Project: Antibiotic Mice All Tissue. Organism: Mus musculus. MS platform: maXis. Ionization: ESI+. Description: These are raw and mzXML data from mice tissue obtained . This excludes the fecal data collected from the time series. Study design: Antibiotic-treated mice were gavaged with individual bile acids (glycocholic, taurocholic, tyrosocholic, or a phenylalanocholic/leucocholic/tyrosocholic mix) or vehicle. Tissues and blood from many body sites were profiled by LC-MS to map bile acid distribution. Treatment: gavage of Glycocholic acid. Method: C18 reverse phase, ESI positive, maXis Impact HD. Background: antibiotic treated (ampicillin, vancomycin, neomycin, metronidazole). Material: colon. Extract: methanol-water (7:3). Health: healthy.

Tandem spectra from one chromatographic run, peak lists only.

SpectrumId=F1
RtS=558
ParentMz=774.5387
ProductMz,INTENSITY
139.112,0.053
146.973,0.071
147.118,0.079
164.012,0.074
173.120,0.052
183.905,0.043
184.073,1.000
205.158,0.057
215.174,0.070
217.067,0.044
242.859,0.053
323.311,0.047
385.276,0.105
387.284,0.098
595.471,0.147
629.526,0.078
631.483,0.057
647.489,0.062
729.488,0.065
772.535,0.078

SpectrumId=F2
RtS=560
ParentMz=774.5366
ProductMz,INTENSITY
95.085,0.049
109.102,0.034
119.085,0.102
129.077,0.039
146.002,0.032
146.978,0.117
164.006,0.057
184.074,1.000
184.153,0.033
185.077,0.111
186.079,0.065
219.209,0.038
354.269,0.036
385.265,0.112
386.275,0.046
387.283,0.051
390.275,0.080
573.490,0.099
595.431,0.033
637.465,0.034
719.466,0.093
730.493,0.033
772.488,0.034
772.526,0.065
774.535,0.046

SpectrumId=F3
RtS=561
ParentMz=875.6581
ProductMz,INTENSITY
110.055,0.035
135.119,0.034
184.074,0.078
237.116,0.033
239.237,0.030
269.008,0.040
283.998,0.184
305.987,0.032
328.012,0.059
343.089,0.031
449.217,0.032
449.324,1.000
450.331,0.308
451.319,0.038
475.341,0.035
476.321,0.032
477.345,0.031
575.497,0.033
601.520,0.077
602.522,0.035

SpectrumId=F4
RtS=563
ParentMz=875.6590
ProductMz,INTENSITY
104.099,0.042
184.074,0.182
187.039,0.048
268.000,0.121
283.998,0.116
285.003,0.097
303.981,0.041
305.983,0.069
426.065,0.046
449.326,1.000
450.327,0.239
451.332,0.109
498.486,0.042
562.273,0.052
575.499,0.054
577.520,0.041
578.241,0.047
602.519,0.091

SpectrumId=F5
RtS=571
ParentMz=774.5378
ProductMz,INTENSITY
98.106,0.044
101.056,0.048
115.073,0.049
129.052,0.036
133.105,0.049
135.119,0.040
145.100,0.078
146.983,0.039
149.000,0.040
164.009,0.053
175.137,0.048
177.132,0.035
184.073,1.000
185.076,0.076
292.295,0.045
342.289,0.038
385.273,0.242
386.279,0.081
387.290,0.116
390.236,0.056
390.277,0.103
630.569,0.040
729.465,0.036
772.585,0.058

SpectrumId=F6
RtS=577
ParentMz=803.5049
ProductMz,INTENSITY
86.092,0.027
124.997,0.030
135.116,0.026
146.984,0.139
184.023,0.021
184.074,1.000
203.175,0.021
266.996,0.063
282.970,0.023
283.999,0.117
285.001,0.046
286.013,0.028
339.289,0.023
502.492,0.020
520.519,0.027
621.482,0.099
622.494,0.052
623.498,0.030
745.333,0.024
745.473,0.059
746.475,0.026

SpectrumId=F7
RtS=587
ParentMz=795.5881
ProductMz,INTENSITY
184.073,1.000
185.073,0.105
191.178,0.089
212.100,0.045
262.241,0.055
282.274,0.056
341.306,0.045
342.301,0.045
554.529,0.095
573.513,0.062
651.544,0.139
656.504,0.042
750.452,0.050
792.593,0.079

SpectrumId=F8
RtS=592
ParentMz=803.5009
ProductMz,INTENSITY
73.096,0.028
86.098,0.079
119.081,0.035
124.997,0.029
146.982,0.177
184.072,1.000
185.074,0.034
203.183,0.032
239.244,0.032
283.995,0.053
292.002,0.037
301.301,0.028
354.174,0.031
502.482,0.028
621.478,0.134
622.485,0.064
623.510,0.097
624.505,0.035
745.500,0.041
746.482,0.059

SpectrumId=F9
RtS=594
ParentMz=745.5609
ProductMz,INTENSITY
79.056,0.039
95.085,0.043
121.103,0.077
129.068,0.034
131.085,0.038
135.104,0.041
145.101,0.067
148.998,0.047
153.122,0.036
184.073,1.000
185.074,0.089
199.152,0.051
265.255,0.055
266.279,0.079
279.266,0.081
280.266,0.044
289.247,0.049
313.271,0.052
314.240,0.037
361.298,0.039
364.262,0.107
385.270,0.346
386.277,0.162
601.487,0.045
601.518,0.080
602.521,0.096
603.534,0.286
604.536,0.079

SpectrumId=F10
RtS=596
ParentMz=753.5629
ProductMz,INTENSITY
87.098,0.024
95.084,0.021
97.063,0.022
105.068,0.033
107.087,0.035
146.982,0.073
162.133,0.023
177.168,0.033
184.072,1.000
185.069,0.034
189.160,0.029
216.175,0.029
229.192,0.021
231.206,0.021
300.282,0.022
307.300,0.033
361.270,0.118
362.275,0.078
363.281,0.036
364.256,0.040
386.277,0.028
387.289,0.035
389.299,0.060
611.530,0.021
612.544,0.039

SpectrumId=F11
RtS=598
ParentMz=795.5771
ProductMz,INTENSITY
119.089,0.043
135.117,0.044
159.124,0.049
179.182,0.046
184.074,1.000
185.079,0.175
361.274,0.067
572.523,0.047
651.545,0.102
652.463,0.052
652.523,0.111
653.553,0.074
753.488,0.067
792.324,0.046
792.591,0.049

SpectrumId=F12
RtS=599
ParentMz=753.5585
ProductMz,INTENSITY
86.097,0.044
93.074,0.023
105.073,0.022
133.106,0.020
135.119,0.023
141.167,0.020
145.081,0.023
161.127,0.021
179.081,0.024
184.073,1.000
185.075,0.037
187.150,0.022
203.178,0.036
211.150,0.022
237.229,0.027
279.266,0.027
307.299,0.044
361.273,0.148
362.275,0.036
363.290,0.034
364.263,0.042
365.261,0.032
387.278,0.047
389.307,0.056
571.468,0.027
611.550,0.031
612.545,0.057
613.505,0.030

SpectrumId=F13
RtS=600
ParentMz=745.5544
ProductMz,INTENSITY
95.086,0.095
109.101,0.075
150.002,0.044
155.003,0.048
164.007,0.050
184.072,1.000
185.076,0.048
195.009,0.048
199.150,0.053
203.184,0.044
221.233,0.053
255.154,0.045
264.270,0.047
266.288,0.049
332.259,0.057
364.177,0.053
364.255,0.155
365.260,0.061
385.275,0.360
386.288,0.068
599.503,0.046
601.525,0.221
602.530,0.057
603.546,0.327
604.527,0.174
605.543,0.051
621.499,0.043
705.484,0.052

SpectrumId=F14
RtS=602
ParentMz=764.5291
ProductMz,INTENSITY
81.068,0.051
107.089,0.071
125.026,0.043
133.105,0.043
137.137,0.047
146.960,0.038
164.012,0.128
173.024,0.043
184.073,1.000
185.076,0.169
203.181,0.112
265.255,0.083
269.226,0.051
280.273,0.041
330.296,0.067
339.294,0.084
340.297,0.041
341.309,0.218
361.272,0.067
483.237,0.051
577.520,0.078
578.530,0.059
621.487,0.055
623.500,0.041
625.522,0.229
626.507,0.100
627.534,0.270
762.482,0.042

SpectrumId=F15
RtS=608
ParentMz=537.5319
ProductMz,INTENSITY
281.295,0.096
282.277,1.000
283.281,0.192
299.304,0.108
300.306,0.058
418.818,0.036

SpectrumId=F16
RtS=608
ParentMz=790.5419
ProductMz,INTENSITY
117.067,0.038
120.966,0.096
131.038,0.037
146.982,0.035
154.088,0.037
164.007,0.099
169.083,0.037
182.027,0.033
184.075,1.000
185.082,0.049
310.307,0.037
339.299,0.037
549.335,0.040
603.548,0.037
605.549,0.054
627.544,0.056
647.491,0.076
649.510,0.083
650.531,0.039
651.538,0.191
652.546,0.037
653.559,0.071
788.501,0.047
788.564,0.045

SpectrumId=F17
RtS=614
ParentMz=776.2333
ProductMz,INTENSITY
146.979,0.124
164.003,0.095
184.073,0.104
223.069,0.279
225.045,0.111
267.008,0.084
281.049,0.127
285.010,0.307
297.086,0.125
299.061,0.477
300.062,0.087
301.068,0.072
341.016,0.123
355.069,1.000
356.070,0.510
357.066,0.146
359.027,0.333
360.033,0.176
371.099,0.361
372.094,0.085
373.098,0.093
385.272,0.231
415.035,0.084
429.091,0.302
430.089,0.107
445.120,0.138
446.121,0.109
503.104,0.190

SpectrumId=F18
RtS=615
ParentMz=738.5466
ProductMz,INTENSITY
120.964,0.109
133.109,0.055
143.089,0.060
150.044,0.053
160.117,0.065
164.006,0.221
184.074,0.241
203.166,0.071
213.152,0.055
283.279,0.066
297.124,0.063
480.316,0.063
599.509,0.278
681.457,0.075
738.551,1.000

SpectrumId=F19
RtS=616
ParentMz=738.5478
ProductMz,INTENSITY
92.057,0.030
115.075,0.027
135.075,0.028
144.087,0.026
146.000,0.031
146.979,0.050
182.075,0.028
184.074,0.166
189.102,0.026
203.182,0.031
239.239,0.046
265.264,0.026
282.277,0.032
299.065,0.038
313.251,0.032
313.275,0.060
485.285,0.030
555.525,0.037
556.515,0.033
599.431,0.027
599.499,0.123
600.514,0.037
738.552,1.000

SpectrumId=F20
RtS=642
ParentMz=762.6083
ProductMz,INTENSITY
125.002,0.057
184.074,1.000
185.080,0.060
192.075,0.042
237.251,0.055
252.257,0.076
264.269,0.103
265.268,0.051
282.248,0.047
282.279,0.358
283.290,0.051
284.285,0.044
300.262,0.042
300.293,0.141
309.177,0.043
318.304,0.114
372.325,0.044
564.526,0.099
575.516,0.042
580.557,0.042
582.552,0.374
583.551,0.114
600.566,0.106
601.547,0.132
602.531,0.042
625.498,0.044
760.473,0.133

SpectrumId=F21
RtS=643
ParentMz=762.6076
ProductMz,INTENSITY
101.075,0.049
164.010,0.114
183.998,0.058
184.076,1.000
185.076,0.151
264.269,0.108
265.262,0.078
266.269,0.048
282.277,0.410
284.291,0.083
299.110,0.049
300.262,0.052
300.289,0.084
478.333,0.044
546.505,0.050
564.525,0.079
577.514,0.089
582.553,0.186
583.555,0.113
600.456,0.057
600.556,0.180
601.534,0.065
625.499,0.057
719.480,0.045
758.568,0.052
760.467,0.049

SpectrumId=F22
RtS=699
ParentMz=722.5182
ProductMz,INTENSITY
164.912,0.069
184.075,0.138
199.081,0.066
207.060,0.070
284.037,0.069
331.218,0.055
465.234,0.058
542.510,0.082
551.339,0.078
576.558,0.070
607.397,0.055
662.633,0.063
663.461,0.138
663.612,0.080
665.489,0.060
685.326,0.089
685.435,1.000

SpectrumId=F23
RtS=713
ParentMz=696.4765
ProductMz,INTENSITY
508.712,0.037
560.359,0.055
560.436,0.040
560.501,1.000
561.509,0.224
562.326,0.038
562.401,0.041
562.515,0.133
693.435,0.036

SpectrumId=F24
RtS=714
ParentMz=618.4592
ProductMz,INTENSITY
82.942,0.117
304.967,0.044
560.502,1.000
561.499,0.224
562.506,0.095
615.582,0.127
616.587,0.056

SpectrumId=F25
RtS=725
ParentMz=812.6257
ProductMz,INTENSITY
86.093,0.026
135.003,0.024
164.009,0.031
184.074,0.268
185.992,0.024
206.894,0.033
247.169,0.024
341.162,0.033
560.499,0.092
673.504,0.028
810.643,0.030
812.625,1.000

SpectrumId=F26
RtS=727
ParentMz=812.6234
ProductMz,INTENSITY
167.984,0.033
184.074,0.368
186.082,0.045
206.896,0.041
216.917,0.035
218.931,0.031
318.320,0.033
560.517,0.039
562.492,0.036
647.026,0.038
758.213,0.032
810.586,0.052
812.619,1.000

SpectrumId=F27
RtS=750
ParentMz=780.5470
ProductMz,INTENSITY
86.098,0.106
132.989,0.052
146.984,0.202
184.075,1.000
185.079,0.074
216.926,0.077
265.974,0.056
311.084,0.047
431.104,0.054
522.293,0.045
597.487,0.102
615.515,0.053
642.531,0.056
719.483,0.090
721.453,0.116
780.544,0.047

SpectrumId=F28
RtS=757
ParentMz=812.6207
ProductMz,INTENSITY
125.004,0.067
135.003,0.067
164.009,0.080
184.073,0.269
193.028,0.049
209.003,0.055
294.930,0.053
529.245,0.064
550.956,0.049
737.740,0.051
741.609,0.050
745.485,0.049
812.624,1.000

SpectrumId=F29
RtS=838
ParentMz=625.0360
ProductMz,INTENSITY
393.971,0.033
413.978,0.022
415.975,0.021
455.987,0.029
475.994,0.024
477.990,0.042
540.009,0.123
541.010,0.033
558.016,0.048
622.031,1.000
623.033,0.249

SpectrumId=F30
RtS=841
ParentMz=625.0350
ProductMz,INTENSITY
331.956,0.031
393.970,0.033
413.975,0.022
415.971,0.024
455.983,0.021
475.995,0.040
477.990,0.055
540.006,0.161
541.006,0.026
558.017,0.055
622.029,1.000
623.031,0.253
